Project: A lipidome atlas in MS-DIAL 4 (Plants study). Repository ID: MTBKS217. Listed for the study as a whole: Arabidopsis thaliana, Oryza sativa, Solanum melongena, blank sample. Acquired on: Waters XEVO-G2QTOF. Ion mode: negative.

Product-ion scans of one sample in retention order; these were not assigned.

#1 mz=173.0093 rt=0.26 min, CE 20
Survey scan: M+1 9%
142.9960	100

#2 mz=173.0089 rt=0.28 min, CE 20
124.9947	100
160.0401	66
173.0064	51

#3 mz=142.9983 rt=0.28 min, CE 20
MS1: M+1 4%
124.9921	100

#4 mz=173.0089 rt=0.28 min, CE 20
115.0063	100

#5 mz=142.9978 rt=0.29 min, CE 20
108.1967	100
121.2822	100

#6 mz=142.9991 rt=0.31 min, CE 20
100.9274	100
112.9934	94

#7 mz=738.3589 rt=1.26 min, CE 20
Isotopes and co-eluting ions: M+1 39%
142.9485	43
203.1356	28
241.1395	66
242.8891	28
266.9993	31
292.9688	100
296.9781	30
468.1036	49
690.3035	28

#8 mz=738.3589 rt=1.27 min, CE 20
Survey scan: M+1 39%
174.2169	46
180.9524	61
279.2311	54
321.9679	37
329.9918	50
375.3414	39
481.0183	39
738.3574	100

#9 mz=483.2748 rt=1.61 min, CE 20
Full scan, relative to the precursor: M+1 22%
152.9944	12
255.2347	100
256.2388	28

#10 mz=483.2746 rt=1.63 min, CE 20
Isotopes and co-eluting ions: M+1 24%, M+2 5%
153.0012	4
227.0239	3
255.2351	100
256.2432	14

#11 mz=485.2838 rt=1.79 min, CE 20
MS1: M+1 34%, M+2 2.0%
280.1310	1
349.2214	1
406.3015	1
421.3134	3
455.2437	1
456.2506	1
469.2476	14
470.2614	8
472.2603	1
485.2868	100

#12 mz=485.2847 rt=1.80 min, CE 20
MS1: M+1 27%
280.1201	4
281.1299	1
386.1566	1
421.3235	2
422.3297	1
429.2173	1
469.2582	7
470.2592	2
471.2545	1
485.2867	100

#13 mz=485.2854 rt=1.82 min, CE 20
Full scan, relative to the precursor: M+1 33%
280.1210	1
421.3130	2
422.3074	1
429.2234	3
453.2092	1
467.2788	1
469.2542	15
470.2637	5
472.2790	1
485.2875	100

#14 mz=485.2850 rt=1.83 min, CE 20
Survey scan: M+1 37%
280.1239	3
383.9819	1
415.8662	1
421.3145	3
422.3204	1
429.2177	1
469.2523	18
470.2323	1
470.2597	2
485.2869	100

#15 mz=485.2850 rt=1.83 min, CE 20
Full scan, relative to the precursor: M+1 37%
280.1087	2
280.1306	3
414.1902	1
421.2946	1
453.2383	1
454.1983	1
469.2589	10
470.2586	2
471.2562	1
485.2865	100

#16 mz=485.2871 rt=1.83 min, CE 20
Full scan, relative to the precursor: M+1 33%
170.8784	2
320.0131	1
365.2278	1
421.3122	3
428.2115	1
430.2213	1
469.2531	9
469.3769	2
470.2529	3
485.2871	100

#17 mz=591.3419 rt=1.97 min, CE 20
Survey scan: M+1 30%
182.7903	45
363.7380	58
377.8241	45
424.1097	87
523.6934	58
568.3597	47
591.3466	100

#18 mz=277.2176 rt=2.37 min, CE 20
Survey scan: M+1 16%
104.9397	77
153.8342	55
202.1667	55
225.8662	100
243.8362	58

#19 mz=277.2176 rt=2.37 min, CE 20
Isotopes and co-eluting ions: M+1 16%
125.8474	36
228.0866	29
243.8760	59
257.8178	100
259.1863	71

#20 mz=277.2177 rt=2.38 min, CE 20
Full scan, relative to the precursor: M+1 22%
173.2273	100
189.8634	100
210.0684	100

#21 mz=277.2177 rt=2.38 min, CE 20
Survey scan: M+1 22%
131.9175	46
155.1178	25
159.0822	100
159.8079	25
207.8629	52
241.8411	67
243.8295	51
244.8339	26

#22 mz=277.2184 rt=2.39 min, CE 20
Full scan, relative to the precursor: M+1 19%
122.0422	55
167.0692	55
178.9045	61
190.9382	81
205.1906	61
224.8239	68
243.8437	90
261.2181	100

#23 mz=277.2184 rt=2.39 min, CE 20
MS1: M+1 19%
136.9411	62
163.0444	44
177.0946	34
205.0976	100
226.8319	78
243.8554	33

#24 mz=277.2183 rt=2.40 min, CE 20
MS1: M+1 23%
100.9385	17
129.9935	15
134.8859	11
143.0840	28
180.8393	14
205.1862	12
207.8584	12
226.8414	16
275.2073	12
277.2148	100

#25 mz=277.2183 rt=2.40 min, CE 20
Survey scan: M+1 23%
127.0826	100
135.8926	73
151.9370	68
176.8395	82
225.8710	66
226.7743	57

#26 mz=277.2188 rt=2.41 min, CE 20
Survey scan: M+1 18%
100.9407	16
137.0079	16
159.8863	12
178.0975	26
188.8231	14
203.8690	18
216.9103	14
243.8410	12
259.2081	18
277.2219	100

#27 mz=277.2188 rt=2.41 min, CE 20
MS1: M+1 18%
135.8880	100
160.9081	90
243.8227	81
261.8588	86

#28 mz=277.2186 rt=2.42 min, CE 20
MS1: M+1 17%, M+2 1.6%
99.9283	74
127.0779	50
203.9730	100
207.8639	68
243.8371	63
243.8962	76
257.1911	63

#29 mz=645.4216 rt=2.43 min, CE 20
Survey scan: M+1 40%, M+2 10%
239.1605	100
258.7952	78
370.1514	87

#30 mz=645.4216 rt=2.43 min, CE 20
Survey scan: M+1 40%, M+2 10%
274.7692	100
564.0683	71
578.6626	79

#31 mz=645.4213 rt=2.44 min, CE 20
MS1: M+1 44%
119.8963	100
191.8535	48
291.8788	18
304.8717	22

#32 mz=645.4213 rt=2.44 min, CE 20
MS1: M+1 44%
146.0304	43
178.8495	28
179.8746	100
237.2820	28
246.9683	39
522.6144	36
524.6835	64
541.3683	28
578.8846	39
602.0392	54

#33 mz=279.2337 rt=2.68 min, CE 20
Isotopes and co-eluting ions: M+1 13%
138.9119	79
207.8583	24
225.8699	100
226.8258	36
226.8610	37
261.2303	29
262.2198	47

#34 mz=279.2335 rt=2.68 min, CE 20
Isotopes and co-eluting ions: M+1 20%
104.9256	11
147.8895	8
165.0825	8
208.8584	8
225.8648	13
260.8689	11
279.2357	100

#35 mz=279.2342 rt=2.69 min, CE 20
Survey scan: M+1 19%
139.1146	100
159.8640	53
159.8914	53
208.8616	68
226.8501	56
245.8415	53

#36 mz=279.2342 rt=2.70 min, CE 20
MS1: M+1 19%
135.8949	72
161.8894	51
219.8506	38
226.8282	100
238.1122	57
243.8365	83
261.2242	83

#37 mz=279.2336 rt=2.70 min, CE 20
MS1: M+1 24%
143.8703	76
178.9074	82
218.1208	100
234.8143	55

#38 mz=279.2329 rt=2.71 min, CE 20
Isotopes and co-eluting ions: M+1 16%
101.9323	11
109.0376	10
147.8995	10
164.0419	16
179.8550	12
199.8074	10
208.8547	19
225.8718	17
261.8550	14
279.2292	100

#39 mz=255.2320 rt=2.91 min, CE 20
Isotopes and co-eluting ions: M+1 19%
166.8609	19
184.8775	28
203.8377	11
255.2305	100

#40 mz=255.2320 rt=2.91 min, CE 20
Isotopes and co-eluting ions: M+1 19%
127.1138	38
166.8652	100
201.8339	56

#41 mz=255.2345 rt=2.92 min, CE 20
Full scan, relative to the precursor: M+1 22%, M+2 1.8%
115.9172	7
118.9416	7
168.8581	22
168.8856	11
186.8504	7
201.8311	15
203.8210	7
219.8411	11
221.8436	7
255.2311	100

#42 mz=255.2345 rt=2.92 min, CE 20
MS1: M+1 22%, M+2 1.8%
166.8669	58
202.8335	100
203.8473	64
237.2223	61

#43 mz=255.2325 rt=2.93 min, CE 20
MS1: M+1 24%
125.8667	62
136.1266	64
166.8707	100
168.8629	46
174.8618	34
201.8368	87
201.8473	42
236.8573	36

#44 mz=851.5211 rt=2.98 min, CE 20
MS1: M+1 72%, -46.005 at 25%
235.0787	21
271.1619	49
277.2184	96
278.2230	21
280.2442	19
291.2009	100
292.2102	50
333.2453	21
787.5063	26
795.4841	33

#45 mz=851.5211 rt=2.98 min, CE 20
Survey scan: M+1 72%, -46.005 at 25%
253.0853	53
277.2139	44
278.2166	88
291.1920	100
292.1964	26
293.2024	32
309.2089	41
333.2404	52
351.2499	33
851.5132	38

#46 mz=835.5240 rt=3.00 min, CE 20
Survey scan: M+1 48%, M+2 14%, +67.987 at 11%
101.0238	6
121.0341	4
235.0852	13
253.0958	20
275.1965	12
277.2201	100
278.2190	23
293.2133	67
294.2148	14
789.5142	6

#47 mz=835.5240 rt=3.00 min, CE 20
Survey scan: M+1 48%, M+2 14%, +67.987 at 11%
181.1221	6
182.9746	6
275.2071	16
277.2224	100
278.2049	8
278.2250	11
293.2147	97
512.2991	6
513.3052	20
789.5627	6

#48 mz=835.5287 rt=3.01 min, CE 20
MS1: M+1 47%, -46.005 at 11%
235.0854	14
253.0995	16
275.1954	20
277.2170	100
278.2237	20
293.2116	43
294.2200	12
513.3058	13
529.3091	9
790.5152	16

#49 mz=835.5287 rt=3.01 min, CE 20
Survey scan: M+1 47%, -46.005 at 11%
275.2024	20
277.2163	100
278.2092	16
278.2239	28
293.2074	41
294.2156	13
295.2194	15
319.2136	13
513.3112	15
790.5179	23

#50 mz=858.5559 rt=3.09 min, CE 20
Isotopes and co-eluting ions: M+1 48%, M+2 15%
279.2319	33
347.2587	47
348.2595	12
365.2613	12
476.2798	9
824.5510	100
825.5325	27
825.5748	20
826.5560	11
858.5682	9

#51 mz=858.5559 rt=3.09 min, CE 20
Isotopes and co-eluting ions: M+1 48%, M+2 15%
279.2343	47
280.2368	12
347.2587	71
348.2649	15
365.2757	21
478.2703	5
824.5531	100
825.5640	63
826.5530	12
858.5582	10

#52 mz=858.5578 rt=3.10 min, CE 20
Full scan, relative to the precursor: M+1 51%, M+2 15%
279.2338	40
280.2376	6
347.2607	61
348.2633	13
365.2612	8
365.2791	12
824.5532	100
825.5544	48
826.5400	12
858.5621	13

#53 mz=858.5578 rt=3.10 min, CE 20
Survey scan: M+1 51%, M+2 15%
279.2320	42
280.2424	6
347.2606	53
348.2625	21
365.2661	15
824.5455	100
824.8696	8
825.5540	54
826.5566	12
858.5635	13

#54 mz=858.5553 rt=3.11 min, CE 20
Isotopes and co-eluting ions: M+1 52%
279.2336	40
347.2590	60
348.2615	14
365.2737	12
476.2696	8
770.4592	5
824.5463	100
825.5545	61
826.5527	8
858.5551	9

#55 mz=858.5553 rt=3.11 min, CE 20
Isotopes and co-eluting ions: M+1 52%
279.2328	44
280.2390	9
347.2551	74
348.2617	12
365.2724	17
366.2768	6
476.2680	6
824.5486	100
825.5475	60
826.5659	12

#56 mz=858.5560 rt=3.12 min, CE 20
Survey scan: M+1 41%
279.2275	45
347.2625	73
348.2639	11
365.2542	5
365.2737	18
476.2811	5
562.3101	6
824.5480	100
825.5477	61
826.5485	11

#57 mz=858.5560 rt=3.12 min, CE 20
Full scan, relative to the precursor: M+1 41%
279.2320	37
347.2617	55
348.2644	11
365.2715	19
402.2452	6
476.2809	7
643.4215	5
824.5498	100
825.5538	46
826.5596	10

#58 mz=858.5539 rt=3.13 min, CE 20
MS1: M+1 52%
279.2339	42
347.2610	68
348.2634	13
365.2714	10
477.2863	5
770.4707	8
824.5486	100
825.5539	51
826.5564	8
858.5632	22

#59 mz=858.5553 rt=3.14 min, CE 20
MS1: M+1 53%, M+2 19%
193.8992	3
279.1808	4
279.2332	41
347.2605	31
348.2619	25
365.2711	9
824.5460	100
825.5472	52
826.5604	20
827.5494	3

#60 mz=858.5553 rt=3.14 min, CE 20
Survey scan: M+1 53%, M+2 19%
279.2329	50
347.2596	43
348.2631	12
365.2646	18
476.2822	7
545.3174	5
824.5475	100
825.5424	54
826.5558	9
858.5555	20

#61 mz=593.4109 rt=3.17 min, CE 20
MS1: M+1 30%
110.0584	92
176.8482	100
201.0667	38
207.0015	35
238.9173	42
289.0403	50
405.6538	35
415.3749	54

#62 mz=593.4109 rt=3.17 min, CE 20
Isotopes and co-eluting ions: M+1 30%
212.2433	100
379.0988	49
500.1920	71
554.4760	49

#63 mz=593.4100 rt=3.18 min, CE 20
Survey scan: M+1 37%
199.0079	54
326.0140	100
351.9963	46
395.2503	46
581.5863	46

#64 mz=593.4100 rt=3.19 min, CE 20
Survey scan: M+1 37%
103.0666	100
184.3603	82
271.7776	77

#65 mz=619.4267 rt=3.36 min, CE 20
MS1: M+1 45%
136.1410	63
274.0766	89
300.9196	100
539.0164	63
619.4341	81

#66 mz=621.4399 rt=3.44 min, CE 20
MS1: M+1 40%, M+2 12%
116.7049	100

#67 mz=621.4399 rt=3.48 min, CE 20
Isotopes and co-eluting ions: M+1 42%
246.4599	43
292.4389	43
621.4426	100

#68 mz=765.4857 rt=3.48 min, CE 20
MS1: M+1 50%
249.1873	73
250.1938	21
251.1997	100
252.1996	19
277.2184	12
279.2328	29
505.2657	9
507.2698	31
508.2881	17
765.4801	21

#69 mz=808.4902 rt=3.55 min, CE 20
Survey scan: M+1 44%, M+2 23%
161.0534	16
249.1923	89
250.1816	75
251.1941	14
254.0937	14
277.2189	100
278.2148	67
279.2202	39
279.9085	34
748.4797	20

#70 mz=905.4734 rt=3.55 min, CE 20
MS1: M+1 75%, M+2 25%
100.9295	10
132.1681	6
158.9718	100
744.1882	8
754.3989	8
859.5389	13
870.3658	9
875.5378	9
903.5421	7

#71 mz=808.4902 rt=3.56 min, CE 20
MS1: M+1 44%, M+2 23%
249.1910	100
250.1851	33
254.0877	67
277.2274	52
278.2249	41
279.2149	80
514.3189	50
529.2174	59
755.7762	31

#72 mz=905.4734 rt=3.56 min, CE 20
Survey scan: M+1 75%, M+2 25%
100.9319	15
142.0180	12
158.9702	100
158.9823	47
259.8916	12
879.5368	12
888.7619	12
889.1366	20
889.4383	12

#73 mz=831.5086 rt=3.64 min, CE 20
206.9975	4
222.9976	4
241.0014	4
241.0157	6
255.2307	20
277.2129	18
391.2100	4
553.2747	9
829.5285	9
831.5114	100

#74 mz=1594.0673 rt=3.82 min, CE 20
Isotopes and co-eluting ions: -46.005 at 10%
277.2174	42
278.2242	4
513.3114	9
773.5256	21
774.5331	6
819.5334	100
820.5396	35
821.5288	2
1548.0779	5

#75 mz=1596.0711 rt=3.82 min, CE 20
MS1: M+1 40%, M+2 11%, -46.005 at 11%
277.2180	58
278.2023	6
278.2230	8
513.3155	13
773.5285	28
774.5233	20
819.5297	100
820.5325	93
821.5295	21
1549.0673	6

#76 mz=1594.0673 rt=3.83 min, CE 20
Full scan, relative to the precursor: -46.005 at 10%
277.2182	36
278.2191	7
513.3079	11
773.5210	17
774.5286	8
819.5303	100
819.6684	3
820.5382	36

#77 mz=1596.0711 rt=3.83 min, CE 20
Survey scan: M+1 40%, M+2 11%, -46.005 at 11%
277.2198	54
278.2221	16
513.3061	6
773.5266	19
774.5263	14
819.5296	95
820.5305	100
821.5358	28
822.5540	5
1549.0598	6

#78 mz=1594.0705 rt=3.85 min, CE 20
228.4715	5
277.2230	41
513.3050	4
773.5302	16
819.5276	100
819.7272	8
820.5306	37
845.5315	17
846.5496	3
1549.0702	2

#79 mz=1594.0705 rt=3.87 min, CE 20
786.5261	11
819.5029	64
819.5565	45
820.5376	31
843.5037	21
844.5338	46
845.5250	100
846.5303	21
846.5715	24
847.5478	15

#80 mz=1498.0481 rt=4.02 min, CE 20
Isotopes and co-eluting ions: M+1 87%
255.2361	2
721.5059	100
722.5109	38
723.5162	2

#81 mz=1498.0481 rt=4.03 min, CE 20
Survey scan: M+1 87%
476.2867	2
476.4035	2
609.3726	3
721.5068	100
722.5091	30

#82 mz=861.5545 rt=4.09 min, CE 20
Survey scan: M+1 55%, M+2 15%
152.9945	4
241.0136	7
279.2314	11
283.2338	4
283.2672	19
419.2563	8
581.2950	4
600.3458	3
796.6448	6
861.5574	100

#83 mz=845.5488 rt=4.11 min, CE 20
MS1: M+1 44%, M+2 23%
145.0475	16
225.0100	11
225.1566	8
226.0141	8
277.2133	28
305.2525	100
414.3709	11
513.3492	8
756.3973	10
845.5392	64

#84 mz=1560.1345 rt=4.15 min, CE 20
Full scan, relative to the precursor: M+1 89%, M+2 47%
279.2355	4
742.5429	79
743.5342	26
802.5634	100
803.5703	36
804.5833	5
1500.1129	5
1501.1177	3
1560.1377	28

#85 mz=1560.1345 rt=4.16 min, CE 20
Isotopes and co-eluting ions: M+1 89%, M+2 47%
255.2264	2
279.2350	3
742.5398	75
743.5452	27
802.5623	100
803.5653	42
804.5571	3
1501.1013	3
1560.1270	29

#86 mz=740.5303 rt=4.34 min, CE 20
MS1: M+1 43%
277.2172	53
278.2147	15
279.2304	100
280.2355	20
281.2527	35
282.2527	10
283.2653	27
478.3004	4
480.3162	5
740.5298	71

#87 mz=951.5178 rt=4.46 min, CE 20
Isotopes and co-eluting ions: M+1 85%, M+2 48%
540.1689	13
554.1851	9
555.1899	32
556.1927	16
557.1895	7
626.2046	7
627.2093	7
905.5126	7
906.5150	6
951.5162	100

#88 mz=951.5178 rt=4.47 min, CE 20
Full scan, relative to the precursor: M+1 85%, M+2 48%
540.1661	12
554.1847	11
555.1906	32
556.1930	16
557.1916	7
626.2051	7
627.2106	8
905.5129	9
906.5133	6
951.5172	100

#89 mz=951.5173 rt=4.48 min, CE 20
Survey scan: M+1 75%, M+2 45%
540.1692	12
554.1833	10
555.1912	33
556.1942	16
557.1920	6
626.2059	8
627.2111	7
905.5131	9
906.5181	7
951.5181	100

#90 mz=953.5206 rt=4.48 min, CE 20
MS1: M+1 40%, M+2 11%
540.1688	13
541.1713	12
554.1832	12
555.1908	35
556.1929	35
557.1922	18
627.2114	11
906.5149	12
951.5190	55
953.5206	100

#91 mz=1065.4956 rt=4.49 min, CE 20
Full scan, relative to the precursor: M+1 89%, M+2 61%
100.9321	19
158.9748	100
159.9793	12
710.1443	9
711.1459	26
712.1446	24
713.1331	7
1007.4457	16
1008.4568	8
1065.4946	63

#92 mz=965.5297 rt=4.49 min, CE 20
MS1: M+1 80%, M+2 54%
540.1673	15
541.1791	6
554.1826	10
555.1895	27
556.1921	14
557.2019	6
626.2363	11
905.5078	8
906.5161	8
965.5309	100

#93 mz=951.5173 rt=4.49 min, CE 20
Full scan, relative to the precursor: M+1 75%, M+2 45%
540.1675	11
554.1825	10
555.1909	31
556.1932	15
557.1907	6
626.2049	8
627.2103	7
905.5110	8
906.5139	6
951.5152	100

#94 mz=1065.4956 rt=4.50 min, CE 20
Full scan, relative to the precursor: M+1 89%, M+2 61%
100.9335	16
158.9754	100
159.9726	13
679.1208	11
711.1430	47
712.1396	20
713.1549	12
1007.4443	23
1008.8720	16
1065.4927	71

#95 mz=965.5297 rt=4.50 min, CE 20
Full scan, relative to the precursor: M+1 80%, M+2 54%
540.1691	10
541.1614	4
554.1859	11
555.1909	21
556.1932	13
626.2067	8
627.2037	6
905.5144	7
906.5151	5
965.5341	100

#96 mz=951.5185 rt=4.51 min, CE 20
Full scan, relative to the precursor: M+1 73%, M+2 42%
540.1684	12
554.1835	9
555.1902	30
556.1941	15
557.1922	6
626.2052	7
627.2100	7
905.5123	8
906.5137	6
951.5169	100

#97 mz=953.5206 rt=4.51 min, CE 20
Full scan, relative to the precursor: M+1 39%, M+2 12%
540.1675	12
541.1710	12
554.1846	10
555.1914	33
556.1931	33
557.1927	18
627.2098	10
906.5142	12
951.5181	55
953.5203	100

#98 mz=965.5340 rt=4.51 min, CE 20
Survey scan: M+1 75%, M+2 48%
497.1876	5
540.1739	10
554.1893	13
555.1920	27
556.1940	17
626.2051	7
627.2089	3
905.5051	4
906.5072	5
965.5337	100

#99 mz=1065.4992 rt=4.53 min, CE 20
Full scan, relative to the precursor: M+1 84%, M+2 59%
100.9326	20
158.9762	77
159.9785	14
710.1345	14
711.1210	11
711.1688	14
712.1406	17
1007.4321	18
1008.4521	20
1065.4946	100

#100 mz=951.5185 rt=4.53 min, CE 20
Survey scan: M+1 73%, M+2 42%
540.1679	10
554.1834	9
555.1912	30
556.1934	14
557.1911	6
626.2059	7
627.2133	7
905.5103	9
906.5145	6
951.5158	100

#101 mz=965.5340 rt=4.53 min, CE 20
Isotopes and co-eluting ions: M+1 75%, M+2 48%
497.1904	7
540.1667	8
541.1722	8
554.1909	11
555.1927	21
556.1896	10
626.2078	7
627.2139	6
905.5150	9
965.5321	100

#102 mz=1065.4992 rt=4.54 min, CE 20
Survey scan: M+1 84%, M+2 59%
100.9308	15
158.9765	100
554.1790	10
710.1334	14
711.1379	17
713.1219	10
989.4177	14
1007.4508	27
1008.4411	18
1065.4979	52

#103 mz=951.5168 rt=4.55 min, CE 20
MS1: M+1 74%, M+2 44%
540.1687	12
554.1837	10
555.1908	32
556.1942	15
557.1909	6
626.2043	7
627.2110	7
905.5106	9
906.5168	6
951.5181	100

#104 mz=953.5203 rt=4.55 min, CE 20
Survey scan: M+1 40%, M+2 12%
540.1718	11
541.1715	11
554.1822	10
555.1894	33
556.1927	34
557.1918	18
627.2123	10
906.5144	11
951.5213	53
953.5203	100

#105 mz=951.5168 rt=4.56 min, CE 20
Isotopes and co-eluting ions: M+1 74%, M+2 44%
540.1696	10
554.1821	9
555.1904	30
556.1932	15
557.1912	6
626.2075	6
627.2138	7
905.5133	7
906.5118	6
951.5161	100

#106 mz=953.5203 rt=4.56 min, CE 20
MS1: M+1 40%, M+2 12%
540.1714	10
541.1726	10
554.1827	10
555.1904	29
556.1946	31
557.1938	16
628.2195	9
906.5143	10
951.5194	55
953.5218	100

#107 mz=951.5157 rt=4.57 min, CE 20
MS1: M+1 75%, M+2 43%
540.1662	11
541.1671	5
554.1849	8
555.1904	31
556.1928	13
626.2045	7
627.2116	8
905.5092	9
906.5130	6
951.5153	100

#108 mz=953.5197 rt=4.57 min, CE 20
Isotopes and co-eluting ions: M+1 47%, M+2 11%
540.1700	11
541.1707	11
554.1833	10
555.1946	34
556.1924	33
557.1912	18
628.2087	11
906.5128	11
951.5186	48
953.5185	100

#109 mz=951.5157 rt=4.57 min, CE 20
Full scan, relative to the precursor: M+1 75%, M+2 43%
540.1738	7
541.1755	4
554.1841	8
555.1927	30
556.1924	12
557.1915	5
626.2095	6
627.2100	8
905.5027	9
951.5176	100

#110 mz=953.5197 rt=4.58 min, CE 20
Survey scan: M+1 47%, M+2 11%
540.1744	10
541.1620	15
555.1882	34
556.1917	37
557.1940	16
627.2116	9
628.2151	9
906.5187	14
951.5161	64
953.5220	100

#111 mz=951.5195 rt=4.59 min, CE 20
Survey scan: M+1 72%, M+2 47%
540.1675	6
554.1984	8
555.1953	27
556.1967	13
557.1980	7
626.1992	7
627.2081	7
905.5333	11
906.5040	10
951.5174	100

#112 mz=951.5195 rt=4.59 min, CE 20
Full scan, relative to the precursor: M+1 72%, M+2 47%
540.1710	10
541.1757	4
555.1848	47
556.1934	15
557.1905	7
626.2058	4
627.1951	6
905.4952	5
906.5383	3
951.5181	100

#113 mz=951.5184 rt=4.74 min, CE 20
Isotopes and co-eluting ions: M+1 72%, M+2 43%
540.1675	13
541.1688	6
554.1866	13
555.1899	36
556.1944	11
557.1921	7
626.2049	8
627.2097	7
905.5200	6
951.5179	100

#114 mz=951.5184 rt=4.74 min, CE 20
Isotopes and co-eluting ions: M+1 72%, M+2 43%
540.1736	10
541.1704	7
554.1766	15
555.1904	38
556.1910	12
626.2076	6
627.2101	5
905.5231	4
907.5079	7
951.5178	100

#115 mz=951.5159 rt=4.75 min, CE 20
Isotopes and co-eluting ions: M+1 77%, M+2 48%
540.1733	11
541.1620	5
554.1819	10
555.1893	31
556.1895	13
557.1964	5
626.2022	7
627.2128	7
905.4996	8
951.5189	100

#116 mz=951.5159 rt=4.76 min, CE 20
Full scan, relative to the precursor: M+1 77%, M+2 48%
540.1717	11
554.1808	8
555.1904	28
556.1929	14
557.1913	4
626.2137	5
627.2113	5
905.5058	6
906.5182	5
951.5160	100

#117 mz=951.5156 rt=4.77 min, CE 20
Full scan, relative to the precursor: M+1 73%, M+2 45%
540.1680	12
541.1738	9
554.1867	8
555.1929	31
556.1917	18
557.1961	6
626.2105	6
627.2041	7
905.5168	10
951.5151	100

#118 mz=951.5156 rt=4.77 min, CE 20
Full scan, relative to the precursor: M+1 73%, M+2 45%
540.1652	11
541.1758	8
554.1819	10
555.1921	41
556.1975	14
557.1885	6
627.2098	8
905.5192	8
907.5033	8
951.5159	100
